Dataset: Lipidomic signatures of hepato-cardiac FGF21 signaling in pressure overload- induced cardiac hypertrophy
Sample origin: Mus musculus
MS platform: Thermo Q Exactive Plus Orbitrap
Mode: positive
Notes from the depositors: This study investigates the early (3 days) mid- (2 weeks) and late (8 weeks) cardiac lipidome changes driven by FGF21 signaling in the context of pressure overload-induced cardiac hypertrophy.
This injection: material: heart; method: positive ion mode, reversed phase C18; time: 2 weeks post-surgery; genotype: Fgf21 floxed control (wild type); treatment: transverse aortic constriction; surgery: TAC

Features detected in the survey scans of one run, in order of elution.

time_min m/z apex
7.38 152.1067 1.8e5
7.38 754.5382 1.2e5
7.38 558.3834 1.2e5
7.38 1489.0438 1.0e5
7.38 193.1219 1.0e5
7.40 736.5274 6.1e5
7.40 767.5769 4.1e5
7.40 239.1484 1.7e5
7.40 805.5532 1.7e5
7.40 620.4406 1.3e5
7.41 1460.0642 1.5e5
7.41 167.1175 1.1e5
7.41 168.1016 8.2e4
7.43 464.8299 2.2e5
7.43 860.5951 1.7e5
7.43 388.2533 1.5e5
7.43 640.5868 1.5e5
7.43 197.2654 7.5e4
7.43 332.2058 7.3e4
7.45 787.5768 8.9e5
7.45 171.1852 6.3e5
7.45 846.5822 4.7e5
7.45 1478.1129 4.1e5
7.45 843.6397 3.0e5
7.45 494.8807 2.9e5
7.45 195.1223 1.7e5
7.45 558.7184 1.5e5
7.45 212.2117 1.1e5
7.45 641.5500 8.1e4
7.48 790.5211 9.9e5
7.48 702.4916 7.4e5
7.48 1486.0800 3.2e5
7.48 837.0700 1.6e5
7.48 465.0808 1.1e5
7.48 726.5435 1.1e5
7.48 288.1796 8.1e4
7.48 297.2417 8.1e4
7.51 814.5701 1.0e6
7.51 788.5245 8.8e5
7.51 730.5403 6.6e5
